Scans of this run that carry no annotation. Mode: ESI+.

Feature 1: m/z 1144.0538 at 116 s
110.0792;6.9%
144.8529;17.2%
223.0412;100.0%
224.0426;23.3%
225.0454;15.9%
225.8104;14.2%
296.0989;12.1%
501.4153;8.2%
697.7058;12.5%
707.6829;21.1%
808.2795;16.8%
811.6896;12.1%
859.1459;20.3%
861.3350;12.1%
943.9906;56.4%
944.9880;9.1%
945.0083;8.2%
946.0111;14.2%

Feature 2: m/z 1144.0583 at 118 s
126.0031;16.5%
167.8199;11.3%
180.0317;11.7%
185.9902;13.4%
222.9965;18.2%
223.0417;100.0%
224.0502;14.1%
225.0455;13.7%
225.1142;11.0%
467.4007;18.2%
558.6597;9.6%
611.7493;14.8%
850.5394;12.7%
943.9934;29.9%
944.9781;12.0%
946.0802;15.5%
1023.3998;11.0%
1057.9037;11.7%

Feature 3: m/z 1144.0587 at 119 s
200.7735;10.5%
216.7513;15.1%
222.1084;6.9%
223.0425;100.0%
224.0425;9.5%
241.0649;9.2%
483.1212;12.5%
653.1091;10.8%
672.6740;7.9%
673.5931;15.1%
695.1175;14.4%
738.3702;11.8%
816.0404;12.8%
943.9937;42.0%
944.9732;10.5%
945.0106;11.1%
945.8286;7.2%
948.8488;12.1%

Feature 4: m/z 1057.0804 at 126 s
136.0692;54.5%
158.9569;18.9%
484.7842;31.5%
498.8157;23.8%
546.0157;26.6%
550.9054;23.1%
560.4909;24.5%
578.6644;24.5%
655.9901;18.9%
719.1391;42.0%
727.4199;18.9%
758.1099;27.3%
780.9344;22.4%
787.9639;18.9%
879.7096;27.3%
911.7685;30.8%
936.6125;18.9%
943.9950;100.0%

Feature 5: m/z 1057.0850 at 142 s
114.0954;16.6%
121.9851;18.2%
134.9735;10.7%
136.0713;36.4%
154.0716;11.9%
217.0793;11.9%
489.8108;13.4%
495.8509;12.6%
556.7278;11.5%
637.8873;13.8%
668.6525;11.9%
678.7004;15.0%
771.1595;12.6%
872.4520;13.0%
943.9910;100.0%
944.9917;12.6%
956.9699;11.9%
1006.9811;11.1%

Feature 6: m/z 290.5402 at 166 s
62.9523;19.8%
84.9152;23.1%
136.9647;19.8%
139.0393;24.4%
144.0252;25.2%
173.9849;32.8%
175.9864;24.8%
188.9917;21.4%
198.9722;21.9%
200.0007;31.5%
202.0003;21.0%
240.8951;21.4%
241.0681;26.0%
241.9713;22.3%
242.0239;74.4%
243.0289;43.3%
244.0207;100.0%
246.0271;20.2%

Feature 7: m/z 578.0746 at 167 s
46.0283;6.5%
110.9957;6.5%
114.8534;6.9%
162.9490;7.6%
179.2287;6.6%
193.2473;8.5%
200.0017;10.6%
206.0446;12.7%
207.9688;6.3%
242.0244;100.0%
243.0266;16.5%
244.0194;62.5%
245.0195;14.0%
245.0492;6.5%
246.0152;13.4%
260.8690;6.3%
441.7713;8.5%
454.8733;6.6%

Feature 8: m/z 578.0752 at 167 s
53.9008;4.3%
143.0594;3.6%
173.9892;4.9%
176.9867;3.6%
199.9988;7.8%
201.9986;5.9%
206.0476;4.5%
208.9573;3.2%
209.0206;3.8%
218.9394;4.6%
242.0243;100.0%
243.0239;16.1%
244.0204;52.4%
245.0241;10.3%
246.0116;5.0%
285.8997;3.2%
379.9478;3.8%
468.7438;3.2%

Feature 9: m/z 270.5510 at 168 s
48.9118;20.5%
139.0057;24.0%
157.1701;20.5%
171.1181;21.5%
172.9927;21.0%
173.9885;22.5%
175.9846;25.0%
181.9192;24.0%
184.9794;21.0%
197.8143;22.0%
200.0009;59.5%
201.9932;32.0%
203.0100;22.5%
206.0483;37.0%
216.0306;22.5%
242.0223;100.0%
244.0202;26.5%
246.0129;25.5%

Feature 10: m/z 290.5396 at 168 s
137.0136;12.1%
138.0219;11.8%
139.0362;12.1%
167.7966;12.1%
173.9828;14.0%
173.9999;12.3%
177.0847;12.8%
200.0016;35.3%
201.0100;13.0%
201.9990;18.7%
207.0627;13.3%
208.0464;12.1%
225.0333;13.3%
242.0239;100.0%
243.0227;28.0%
244.0214;58.3%
245.0274;20.6%
246.0179;23.2%

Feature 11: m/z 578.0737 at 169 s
115.1289;7.1%
161.9344;6.1%
174.9907;6.6%
182.8171;6.2%
199.9973;10.1%
201.0024;5.6%
202.0000;11.4%
203.0052;12.2%
203.2428;5.8%
208.0378;5.8%
242.0231;100.0%
243.0262;5.7%
244.0208;30.4%
244.3084;6.2%
245.0219;8.1%
246.0185;9.7%
294.9117;8.0%
341.2405;5.8%

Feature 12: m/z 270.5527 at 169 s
102.0937;34.1%
109.0355;29.3%
122.1170;25.1%
156.9782;31.7%
175.9742;23.4%
180.9328;32.9%
186.9932;23.4%
200.0013;52.7%
201.0017;24.0%
202.0104;22.2%
206.0376;26.3%
207.0602;29.9%
208.0452;27.0%
220.9498;22.2%
242.0214;100.0%
243.0206;25.8%
244.0179;41.9%
246.0131;25.1%

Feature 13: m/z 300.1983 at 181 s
52.9537;22.0%
99.0463;30.3%
128.1097;31.5%
131.1052;32.2%
143.0975;29.2%
145.0474;40.5%
149.9416;28.0%
160.0654;32.7%
170.0835;23.2%
171.0609;30.3%
172.0646;25.0%
202.1105;100.0%
203.1235;24.4%
216.1219;49.4%
218.9365;23.8%
227.1342;27.4%
242.1385;22.6%
268.1196;27.4%

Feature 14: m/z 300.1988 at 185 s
50.0219;34.6%
99.0442;43.1%
101.0265;35.4%
102.0925;72.3%
106.0714;36.9%
110.9538;30.0%
115.0349;32.3%
123.1184;39.2%
128.0556;33.8%
132.9921;34.6%
137.0952;40.8%
145.0490;100.0%
146.0482;33.1%
159.0596;38.5%
193.1366;33.8%
204.0238;30.8%
230.1016;32.3%
240.0555;44.6%

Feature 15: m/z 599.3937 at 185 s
102.0932;46.5%
123.1176;34.6%
216.1179;100.0%
216.1653;32.7%
229.1515;33.7%
242.0267;42.6%
244.0222;34.6%
263.1790;31.7%
308.6652;37.6%
318.9142;38.6%
348.3659;34.6%
376.0704;32.7%
385.2816;36.6%
413.8510;46.5%
417.2307;43.6%
418.2314;43.6%
506.8807;39.6%
549.9061;34.6%

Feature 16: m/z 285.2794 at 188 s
93.0752;57.6%
99.0478;32.6%
110.9747;53.3%
144.9055;22.8%
145.0468;100.0%
145.0685;13.0%
173.9863;50.0%
199.9195;45.7%
202.1027;51.1%
202.1234;47.8%
203.0016;34.8%
204.1062;38.0%
205.2281;26.1%
216.9356;41.3%
246.1472;40.2%
256.1584;47.8%
282.1412;5.4%

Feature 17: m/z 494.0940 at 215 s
174.9829;26.3%
175.0330;18.8%
197.9770;30.6%
199.7987;23.1%
200.0070;24.7%
200.9934;21.0%
201.9951;24.2%
208.0609;22.0%
215.1221;18.8%
242.0229;100.0%
243.0279;40.3%
244.0209;97.3%
245.0287;30.1%
277.1341;18.8%
307.1219;18.8%
319.0887;18.8%
381.8906;18.8%
390.8103;30.6%

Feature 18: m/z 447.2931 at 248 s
132.0392;17.7%
143.0787;27.8%
162.0080;26.6%
166.0201;29.0%
174.0837;21.3%
189.1771;20.1%
202.0955;22.5%
216.1275;17.2%
218.9428;17.7%
225.8137;23.1%
290.9163;18.9%
304.6922;10.7%
310.9007;18.3%
327.1314;27.8%
327.1674;23.1%
436.0885;18.3%
440.8271;10.7%
447.2932;100.0%

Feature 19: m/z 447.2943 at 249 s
88.0115;27.1%
107.0803;23.2%
153.8568;29.3%
185.0252;27.1%
200.8861;24.3%
206.9198;30.4%
269.1965;24.3%
273.0801;24.9%
280.1075;26.0%
283.9212;24.9%
286.8836;32.6%
297.8759;26.5%
303.9420;28.2%
383.0155;26.5%
385.1804;35.4%
388.0294;23.2%
445.2592;22.7%
447.2904;100.0%

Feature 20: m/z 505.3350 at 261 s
147.0435;8.7%
178.8986;9.6%
180.9651;7.8%
186.9226;10.1%
212.9266;6.7%
224.2223;6.7%
229.7578;10.1%
260.0053;8.1%
314.1907;7.2%
316.1341;9.4%
346.8745;13.6%
357.9189;8.5%
370.8782;12.1%
402.3083;9.8%
425.3076;8.1%
456.4842;7.6%
480.0155;10.3%
505.3359;100.0%

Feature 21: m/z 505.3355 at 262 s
141.0977;9.1%
183.0947;7.3%
189.1032;7.8%
216.0135;6.0%
224.7502;6.4%
242.0585;6.2%
252.1892;8.4%
261.1138;8.4%
283.0100;6.5%
302.2790;6.2%
312.0987;6.9%
349.0281;6.5%
361.0020;8.2%
376.9014;7.5%
387.1625;11.3%
392.8317;7.5%
422.0549;7.5%
505.3342;100.0%

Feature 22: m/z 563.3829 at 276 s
177.0903;7.1%
189.0594;9.1%
202.9282;7.3%
206.1098;7.1%
282.0123;21.0%
283.0174;8.2%
284.0069;10.4%
299.0419;12.1%
300.0396;12.9%
301.0376;15.4%
312.0375;11.7%
371.2502;7.4%
382.1241;12.0%
559.2082;12.3%
560.2009;78.1%
561.2075;10.7%
561.2977;7.7%
563.3765;100.0%

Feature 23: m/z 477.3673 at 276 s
124.1069;23.1%
209.9688;17.7%
219.0812;14.0%
250.1744;100.0%
251.1682;24.2%
266.1385;23.7%
269.1835;25.3%
313.9367;22.0%
368.8610;25.8%
378.8668;30.1%
457.3224;18.8%
474.2766;18.8%
475.2481;16.7%
475.3262;13.4%

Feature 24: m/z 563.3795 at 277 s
129.9637;3.0%
165.0749;3.2%
189.0920;3.2%
257.0448;3.3%
282.0143;5.0%
283.0167;6.9%
284.0190;3.9%
299.0437;7.9%
300.0392;6.9%
301.0287;3.3%
312.0452;4.9%
313.0397;3.4%
353.1223;3.2%
354.0903;3.2%
382.1292;3.4%
560.1934;13.7%
561.2073;4.8%
563.3741;100.0%

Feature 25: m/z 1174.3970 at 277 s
263.9805;5.6%
309.0326;4.6%
352.1356;5.3%
380.1032;4.0%
426.4943;5.8%
487.6986;4.4%
556.1058;4.6%
556.1970;100.0%
557.2084;41.3%
557.9118;4.7%
558.2089;12.1%
558.9324;5.2%
578.1706;5.0%
578.2098;10.4%
600.1722;7.8%
620.1616;9.2%
621.1235;4.4%
992.1743;4.0%

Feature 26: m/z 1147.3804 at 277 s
198.1982;10.0%
250.1810;9.6%
251.1784;9.4%
260.1719;7.8%
309.0482;11.2%
340.9831;8.4%
462.5465;7.6%
476.2504;8.0%
555.9156;9.8%
556.1974;100.0%
557.1969;34.4%
557.2773;9.8%
558.1957;21.5%
579.2153;8.0%
600.1328;9.0%
658.5825;8.0%
766.0718;8.0%
918.2247;7.6%

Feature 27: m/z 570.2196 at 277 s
144.9679;13.7%
158.9669;13.4%
170.9204;14.8%
185.0143;13.2%
220.1281;21.0%
254.0240;15.1%
267.0974;14.8%
280.0143;35.7%
281.0209;27.7%
282.0227;20.4%
297.0441;100.0%
298.0435;17.7%
309.0417;54.3%
310.0519;14.0%
329.1465;15.3%
351.0865;33.3%
394.1282;19.4%
395.1225;20.2%

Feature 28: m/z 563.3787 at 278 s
140.0756;2.2%
154.0691;2.2%
189.0892;2.1%
193.0510;2.3%
215.1131;1.9%
228.0141;1.9%
273.1655;1.9%
282.0032;3.0%
283.0183;5.8%
284.0198;2.2%
300.0408;2.9%
312.0335;2.8%
313.0500;2.0%
355.0941;3.7%
560.2054;3.4%
561.1868;2.5%
561.6933;2.1%
563.3730;100.0%

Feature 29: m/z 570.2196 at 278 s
90.9845;21.6%
107.9946;20.1%
220.1336;28.2%
221.1362;18.2%
222.0042;23.8%
274.9250;18.6%
280.0133;86.6%
297.0414;80.3%
298.0518;29.4%
309.0424;40.1%
310.0412;19.3%
337.2007;20.4%
351.0877;41.3%
352.0815;24.5%
382.1276;20.4%
395.1739;19.0%
533.3837;19.7%
570.2114;100.0%

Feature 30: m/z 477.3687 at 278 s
73.9211;8.9%
138.0267;5.9%
155.9897;7.6%
159.1151;7.6%
173.0373;8.2%
228.0442;11.0%
239.0637;5.7%
249.9182;11.4%
250.0913;11.2%
250.1765;100.0%
251.1791;14.3%
266.1321;6.7%
284.8374;8.6%
321.1575;8.0%
431.2922;9.5%
474.2935;6.8%
475.2823;8.4%
475.3300;13.1%

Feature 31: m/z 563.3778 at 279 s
107.0845;4.0%
151.8833;5.8%
272.1700;4.1%
274.8890;4.2%
305.0224;3.6%
351.8411;4.8%
370.3649;3.4%
374.4016;3.5%
377.6785;3.5%
393.4670;4.0%
394.7314;3.6%
414.1190;3.4%
444.2690;3.4%
489.5251;4.1%
504.2859;4.1%
523.5335;3.6%
554.9172;3.8%
563.3752;100.0%

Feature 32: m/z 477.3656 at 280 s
163.8856;10.6%
216.9301;7.1%
246.8351;8.4%
249.1483;12.7%
250.1742;100.0%
251.1813;36.3%
252.1992;9.7%
260.9370;11.2%
266.9026;9.5%
268.9192;9.1%
306.3691;11.0%
333.1637;12.5%
339.8819;9.5%
344.8980;11.0%
357.8023;6.9%
368.8840;9.1%
405.1239;10.6%
475.2813;14.0%

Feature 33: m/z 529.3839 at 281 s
95.0793;44.8%
119.9625;44.8%
121.1032;49.0%
124.1175;50.0%
140.1396;91.7%
150.9649;44.8%
156.1417;52.1%
214.9442;67.7%
217.1090;60.4%
229.0676;62.5%
254.0329;100.0%
269.2556;45.8%
298.7941;53.1%
304.1923;53.1%
313.9616;51.0%
347.1492;45.8%
361.9103;53.1%
378.7740;46.9%

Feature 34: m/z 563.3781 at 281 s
164.9243;15.7%
209.9026;13.1%
251.0275;16.3%
322.1255;14.1%
331.1361;13.5%
361.9217;12.8%
373.2242;13.1%
373.9936;17.0%
385.2316;16.3%
407.2943;15.7%
410.6633;13.1%
418.7087;13.1%
452.7796;12.2%
461.7044;12.5%
526.3702;17.3%
550.1266;15.1%
561.2840;16.3%
563.3763;100.0%

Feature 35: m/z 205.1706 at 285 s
91.0526;100.0%
97.9928;35.8%
100.0228;44.0%
100.9506;47.7%
106.0632;38.5%
107.0803;37.6%
108.0753;44.0%
119.0354;36.7%
122.0994;32.1%
123.0823;46.8%
124.9864;36.7%
125.9897;47.7%
131.0118;50.4%
143.0904;37.6%
144.9176;44.0%
149.1288;36.7%
152.0401;46.8%
162.1243;33.9%

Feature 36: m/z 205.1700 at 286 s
91.0520;100.0%
95.9214;35.7%
104.0518;38.8%
106.0634;37.7%
107.0768;45.9%
108.0526;41.8%
146.0484;53.1%
148.1098;35.7%
172.0909;49.0%
178.9093;41.8%
184.9711;37.7%
189.0675;46.9%

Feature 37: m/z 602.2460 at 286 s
67.9250;54.0%
102.0616;61.0%
174.9250;49.0%
242.0180;41.0%
242.9230;65.0%
254.0400;78.0%
260.1588;37.0%
277.1848;52.0%
287.9026;41.0%
300.0681;66.0%
303.1687;100.0%
304.1747;44.0%
318.9892;41.0%
332.9129;38.0%
392.0074;43.0%
415.2252;40.0%
431.8590;44.0%
596.3457;43.0%

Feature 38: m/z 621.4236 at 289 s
137.0605;8.1%
147.9936;7.0%
195.1531;6.7%
253.0496;5.1%
272.9290;8.1%
282.0258;5.5%
341.0938;6.6%
350.0588;5.5%
383.0313;5.2%
386.1422;5.3%
395.9978;4.9%
415.7813;5.9%
446.0579;6.7%
475.0182;4.8%
549.6550;5.3%
595.2966;5.7%
611.3316;5.1%
621.4193;100.0%

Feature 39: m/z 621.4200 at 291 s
158.0075;2.7%
258.9537;2.5%
313.1966;2.5%
321.7646;2.6%
345.3860;3.0%
396.9133;2.7%
436.8619;2.5%
456.5396;3.4%
457.7439;3.0%
462.2646;2.9%
483.9921;2.4%
490.1109;2.7%
522.8778;2.5%
541.4821;2.7%
553.9658;2.4%
564.3577;2.5%
607.7542;2.5%
621.4174;100.0%

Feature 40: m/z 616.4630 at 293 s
132.0711;96.5%
175.1303;74.1%
207.0285;62.1%
208.8798;75.9%
225.1470;60.4%
235.9167;68.9%
270.9201;65.5%
287.1398;62.1%
319.8642;62.1%
326.8828;100.0%
343.1109;60.4%
354.2342;82.8%
369.9280;62.1%
400.9798;65.5%
470.1976;60.4%
483.9304;62.1%
570.2022;74.1%
610.6914;96.5%

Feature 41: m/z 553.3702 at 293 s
103.8671;27.0%
125.9808;38.7%
197.0315;27.7%
219.1252;33.6%
258.3037;35.8%
279.9476;29.2%
280.0166;89.8%
281.0109;31.4%
290.0374;37.2%
297.0350;56.9%
309.0438;88.3%
339.7971;29.2%
351.0914;100.0%
352.1013;27.7%
380.1072;35.8%
442.8349;28.5%
503.3293;27.7%
509.2454;32.1%

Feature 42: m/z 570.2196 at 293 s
204.1044;13.9%
206.1184;15.2%
260.1619;38.5%
266.0336;15.5%
272.2323;10.1%
279.0743;10.4%
295.0665;12.7%
311.0589;100.0%
312.0620;28.2%
313.0661;11.9%
323.0579;56.3%
324.0577;18.3%
325.0636;12.9%
341.0650;11.9%
343.0853;10.1%
365.1044;47.1%
366.1071;10.5%
570.2171;52.1%

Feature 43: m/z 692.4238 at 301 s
95.0793;26.3%
137.0465;26.3%
176.1049;100.0%
177.1093;37.4%
205.2570;17.0%
251.9680;33.9%
305.1997;21.1%
362.8802;25.7%
393.9963;23.4%
422.4721;28.1%
426.9513;19.9%
431.3962;29.8%
432.9230;18.7%
515.0881;18.1%
519.5381;20.5%
534.8472;21.6%
537.4030;19.3%
545.3890;21.6%

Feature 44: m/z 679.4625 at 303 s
198.9168;14.5%
352.8767;10.3%
357.8782;10.9%
363.0287;10.6%
377.0451;12.0%
396.8308;13.6%
437.1541;13.4%
437.2014;12.0%
439.1956;10.9%
473.0864;11.7%
474.8977;12.0%
487.3137;9.7%
566.0576;12.3%
581.7060;9.5%
618.3706;11.4%
668.4900;9.5%
669.4269;10.6%
679.4541;100.0%

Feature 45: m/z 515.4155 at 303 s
94.0266;23.8%
165.0626;13.4%
168.1145;13.9%
168.9595;25.1%
176.1045;100.0%
176.1358;38.5%
177.0986;16.0%
189.1528;17.3%
220.1199;22.5%
238.1851;16.0%
290.9169;16.0%
309.1001;14.3%
321.1942;22.1%
337.2055;13.4%
369.8678;22.1%
374.0481;14.7%
437.1957;20.8%
495.2322;16.9%

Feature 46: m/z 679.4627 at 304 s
207.1006;6.2%
310.8731;6.5%
342.0985;6.0%
362.2515;8.3%
366.1105;6.1%
399.9491;5.5%
403.0439;5.7%
427.4948;6.1%
437.7241;5.7%
528.8119;5.8%
554.2101;6.5%
560.1486;7.3%
563.7581;5.5%
584.5269;6.9%
596.4149;6.5%
604.5991;6.5%
677.7017;5.7%
679.4626;100.0%

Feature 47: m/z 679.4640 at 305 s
128.9561;2.4%
139.1491;2.9%
154.0940;4.2%
273.1657;2.3%
278.2486;3.4%
309.3164;2.3%
314.9779;3.3%
359.1700;2.3%
371.2424;3.4%
424.2697;2.5%
444.8395;2.6%
468.6971;2.4%
508.7517;2.5%
554.1014;2.5%
586.0138;2.4%
599.1439;2.7%
625.3774;2.4%
679.4597;100.0%

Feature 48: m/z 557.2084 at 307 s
121.0987;62.1%
123.1177;60.9%
125.9474;54.0%
133.0290;52.9%
161.0669;55.2%
201.9341;50.6%
204.1036;52.9%
205.0972;55.2%
266.1681;55.2%
280.0189;95.4%
295.1649;51.7%
297.0502;100.0%
309.0487;78.2%
337.0804;51.7%
353.0666;52.9%
392.2084;51.7%
403.4069;75.9%
557.2058;80.5%

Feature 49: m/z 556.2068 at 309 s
120.9825;28.4%
207.1201;23.2%
216.1010;23.2%
219.9007;28.4%
223.0464;30.0%
272.9189;23.7%
280.0176;40.0%
281.0237;34.2%
282.0227;31.1%
285.1768;27.4%
297.0347;44.7%
297.0621;30.0%
309.0352;24.2%
340.8398;23.2%
351.0952;22.6%
357.2260;23.7%
375.1795;23.2%
556.2005;100.0%

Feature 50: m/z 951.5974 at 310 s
156.9483;14.1%
188.0343;17.1%
348.2026;12.9%
368.3104;17.5%
429.8839;23.2%
437.1902;100.0%
438.1989;15.6%
454.8056;13.7%
484.8852;14.1%
496.9995;14.8%
506.8182;16.0%
529.0853;13.3%
537.3917;27.0%
539.2052;16.7%
582.7463;15.2%
711.0546;13.3%
760.3752;16.3%
789.9713;13.3%

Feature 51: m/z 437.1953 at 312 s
96.9063;4.3%
117.0653;4.1%
119.0180;5.1%
119.0840;4.0%
150.1343;4.9%
158.9970;4.5%
189.0208;4.2%
204.9859;4.4%
212.0617;5.1%
213.0280;4.4%
219.8977;5.2%
233.0522;4.6%
243.0345;4.0%
318.9178;5.0%
319.1133;5.7%
319.3054;3.9%
371.2957;4.4%
437.1905;100.0%

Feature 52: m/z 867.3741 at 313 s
164.0688;3.3%
200.8380;3.4%
261.7796;3.3%
290.2475;3.1%
327.9234;3.1%
434.3812;3.0%
435.0410;3.3%
437.1750;6.1%
438.2053;4.8%
453.1662;100.0%
453.9357;3.3%
454.1683;25.1%
455.1607;14.7%
456.1617;5.7%
456.2039;3.1%
510.7688;4.8%
513.4803;3.8%
556.9249;3.3%

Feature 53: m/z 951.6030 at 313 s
222.0487;5.7%
227.9539;5.4%
247.8677;6.1%
278.9426;5.0%
395.3637;5.0%
437.1203;5.7%
437.1905;100.0%
438.1944;27.1%
438.3435;6.0%
439.1974;10.0%
440.1831;4.7%
518.8479;5.2%
538.4090;5.1%
588.0771;5.3%
594.6015;5.0%
623.5067;6.5%
714.0030;6.0%
724.8723;4.6%

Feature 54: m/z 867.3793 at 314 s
99.9750;4.6%
172.0673;5.6%
271.1428;4.4%
334.2649;4.3%
339.8741;4.0%
349.8498;4.8%
354.4176;4.1%
437.1958;6.0%
453.0668;3.8%
453.1665;100.0%
454.1707;31.6%
455.1647;15.5%
456.1589;5.6%
500.1815;4.7%
567.8233;4.6%
624.7001;3.9%
663.4592;4.7%
722.9820;4.0%

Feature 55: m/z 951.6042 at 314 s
107.9615;4.9%
180.0450;5.4%
234.2809;5.2%
282.1697;5.9%
303.1221;4.8%
304.7022;7.4%
363.8243;5.4%
390.9044;6.3%
411.0337;4.9%
437.0652;5.5%
437.1922;100.0%
438.1949;34.9%
439.1967;12.2%
537.4001;5.7%
539.1569;4.9%
635.1104;5.7%
818.8332;5.4%
907.3327;5.4%

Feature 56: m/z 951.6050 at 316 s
107.9698;17.4%
257.1277;13.5%
288.9130;15.1%
323.1437;13.2%
356.9024;15.4%
392.4839;14.8%
401.2506;15.8%
409.1111;17.7%
437.1874;100.0%
438.1839;22.2%
515.7018;14.1%
537.3071;15.8%
537.4008;19.0%
538.3931;15.4%
539.3714;20.6%
585.7963;11.9%
623.0842;13.2%
706.3809;12.9%

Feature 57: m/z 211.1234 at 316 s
59.9891;10.1%
91.0521;100.0%
92.0603;22.2%
98.9527;12.9%
101.9509;11.9%
106.0658;18.9%
110.9706;11.4%
119.0624;13.4%
119.9841;11.9%
127.1047;11.4%
128.9898;12.4%
139.9225;14.1%
141.0100;11.9%
165.0698;11.9%
170.0706;11.1%
178.9331;10.4%
183.0863;11.9%
193.0952;14.1%

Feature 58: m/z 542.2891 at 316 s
109.0641;18.2%
137.0740;11.1%
137.0909;14.8%
139.0853;29.2%
149.1361;13.0%
162.0918;12.1%
165.0642;100.0%
166.0673;16.0%
177.1247;14.7%
183.0748;23.9%
205.1569;11.1%
207.0753;11.4%
237.1468;14.5%
239.1395;15.0%
259.1071;20.8%
360.2142;12.9%
401.2103;12.2%
506.2520;11.7%

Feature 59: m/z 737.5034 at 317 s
130.0023;8.6%
259.9505;12.3%
264.9321;9.6%
267.9959;11.1%
311.0758;9.6%
324.1464;11.4%
376.8777;12.3%
402.1922;8.6%
437.1905;9.9%
442.1355;10.9%
480.8090;8.6%
504.5489;10.1%
510.9984;12.3%
512.7861;9.9%
537.4134;8.6%
542.0837;10.1%
562.2548;9.6%
737.4985;100.0%

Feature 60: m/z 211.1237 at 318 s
45.9189;11.9%
56.0717;13.3%
84.9060;12.7%
89.0395;11.9%
91.0527;100.0%
91.0687;21.5%
92.0545;12.2%
93.0656;11.9%
106.0659;57.8%
107.0678;11.4%
116.0467;17.8%
130.0612;12.7%
150.9987;11.1%
152.0592;16.2%
179.0741;12.2%
183.0901;11.7%
194.9109;13.3%
198.1111;11.1%

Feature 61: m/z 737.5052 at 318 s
158.9668;4.8%
183.0511;4.7%
193.0314;6.5%
334.0245;8.3%
382.9370;5.5%
437.2105;6.4%
438.1849;6.5%
471.4538;7.2%
479.8925;4.8%
526.5560;5.2%
537.3929;5.3%
538.0960;6.4%
572.5756;4.8%
604.4649;5.7%
613.1573;5.9%
719.3416;4.9%
730.6978;5.1%
737.5012;100.0%

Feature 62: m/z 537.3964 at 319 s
160.9202;69.7%
229.1062;74.2%
240.9382;69.7%
244.0221;100.0%
247.9554;90.9%
252.9067;71.2%
256.9936;62.1%
278.2116;75.8%
336.7986;75.8%
359.2487;66.7%
370.1918;59.1%
380.8872;77.3%
392.4404;72.7%
409.0023;69.7%
412.8150;57.6%
463.4284;59.1%
513.1825;62.1%
535.3249;66.7%

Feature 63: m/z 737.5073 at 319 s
113.0221;6.8%
128.9491;6.9%
158.9668;5.2%
189.9522;5.0%
276.2696;6.5%
323.1615;6.8%
324.8704;4.8%
326.1704;6.1%
417.7634;6.5%
467.8522;5.1%
537.9761;4.8%
541.2727;5.4%
544.1290;5.7%
569.6125;4.8%
583.6447;6.2%
650.2065;5.4%
654.6447;6.9%
737.4975;100.0%

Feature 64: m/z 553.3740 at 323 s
121.0614;50.5%
123.0757;54.6%
137.0976;100.0%
158.9595;47.4%
177.0902;45.4%
177.1670;58.7%
191.1448;46.4%
200.0069;47.4%
229.1546;50.5%
234.1652;66.0%
247.1664;49.5%
260.0115;48.5%
309.0362;84.5%
339.2140;51.6%
347.2154;46.4%
351.0912;47.4%
412.1241;59.8%
456.2925;51.6%

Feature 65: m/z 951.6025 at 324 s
111.0355;7.9%
266.1579;8.3%
271.7296;8.5%
291.7820;9.1%
330.9216;9.9%
344.6866;8.5%
356.0079;10.7%
435.9006;9.7%
437.0482;8.9%
437.1107;7.9%
437.1925;100.0%
437.2468;13.8%
438.1927;21.7%
439.1921;24.3%
537.3936;28.3%
538.3947;12.1%
633.9117;8.3%
687.0320;7.7%

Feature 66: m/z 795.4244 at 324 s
158.9543;17.7%
190.0729;25.1%
257.8846;21.2%
303.1232;35.1%
381.2101;61.9%
382.2139;52.8%
383.2214;18.6%
386.8261;18.6%
396.0960;19.9%
400.7203;16.5%
412.3257;23.4%
416.1863;19.5%
437.1858;100.0%
437.2938;17.7%
513.1103;20.3%
537.4020;19.9%
538.1284;20.8%
538.4101;19.5%

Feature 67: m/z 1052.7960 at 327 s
129.9888;10.3%
158.9646;10.5%
264.1942;9.6%
326.1314;9.1%
342.0465;11.0%
349.9284;16.5%
410.8809;10.8%
526.9225;9.3%
536.9942;8.9%
537.3952;100.0%
537.4694;9.8%
538.4012;26.3%
539.4012;22.3%
572.8006;13.2%
697.6804;8.9%
752.0401;10.3%
806.7759;9.6%
807.6751;8.9%

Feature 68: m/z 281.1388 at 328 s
95.0811;57.1%
105.0715;52.1%
106.0612;62.3%
123.0780;44.9%
127.0039;44.9%
133.0644;100.0%
133.9074;28.6%
154.0791;34.7%
177.0214;64.3%
199.1185;26.5%
200.1112;27.5%
200.7988;53.1%
202.0077;30.6%
207.8858;17.3%
208.0466;26.5%
220.0898;32.6%
221.1038;35.7%
279.1557;26.5%

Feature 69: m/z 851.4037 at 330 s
136.1413;23.9%
194.1115;18.3%
222.8085;21.6%
250.1793;25.8%
288.9501;21.6%
298.1332;21.1%
337.1056;24.4%
417.8041;18.3%
435.1862;16.9%
437.1895;100.0%
438.1926;99.5%
439.1998;23.9%
486.0383;18.8%
488.2612;24.9%
490.1453;17.8%
512.0651;18.8%
522.4538;20.7%
677.0159;20.7%

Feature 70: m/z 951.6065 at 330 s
175.0538;8.7%
215.1919;9.7%
288.2840;10.6%
295.2056;8.7%
354.1477;11.6%
376.0434;10.1%
391.8965;9.4%
427.4647;10.4%
435.1870;21.0%
436.3164;10.4%
437.1892;100.0%
438.1968;30.2%
521.1398;9.4%
537.3865;39.6%
538.3871;16.7%
577.3484;9.4%
712.6101;9.2%
807.9963;11.1%

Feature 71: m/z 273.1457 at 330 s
72.0760;67.2%
105.0652;59.7%
106.0611;68.7%
107.0679;50.7%
120.0756;59.7%
142.0779;56.7%
149.0145;70.2%
158.0873;46.3%
175.9213;65.7%
185.1198;59.7%
187.0992;52.2%
193.1422;44.8%
197.1207;46.3%
198.1239;71.6%
198.9189;50.7%
204.1745;100.0%
254.1110;49.2%
267.0875;55.2%

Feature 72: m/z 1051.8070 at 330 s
213.7781;6.9%
229.1153;7.3%
295.2021;6.7%
323.1623;10.4%
492.8591;7.1%
497.4208;8.9%
537.3920;100.0%
537.5285;8.6%
538.3945;26.3%
539.3981;19.7%
540.3841;13.6%
540.4165;6.9%
550.9474;8.0%
598.7924;7.8%
712.7164;7.3%
727.2104;10.2%
811.4682;7.1%
938.9713;6.9%

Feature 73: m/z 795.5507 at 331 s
278.2150;10.7%
382.2792;13.1%
400.2107;13.6%
406.2979;13.1%
424.1749;10.9%
438.1851;10.4%
502.2444;15.7%
518.0230;15.2%
537.3980;16.3%
538.0917;9.6%
538.4011;12.5%
557.9069;11.5%
604.0885;11.2%
605.5569;14.7%
684.6815;11.5%
689.2147;9.9%
733.8813;10.4%
795.5470;100.0%

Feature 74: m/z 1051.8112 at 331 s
129.0486;10.2%
248.0369;10.0%
248.9091;12.9%
382.2403;9.2%
424.1622;14.0%
426.2639;10.0%
434.1406;9.4%
504.0660;8.9%
522.0217;15.1%
537.1410;10.8%
537.3934;100.0%
538.3940;58.0%
539.4009;27.5%
541.1942;10.0%
695.7093;8.9%
730.2086;10.2%
735.9802;11.3%
870.2131;10.2%

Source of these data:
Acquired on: maXis
Sample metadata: dose: 10 µM; run type: standard; extract: methanol
Study: NIH Pharmacologically Active Library
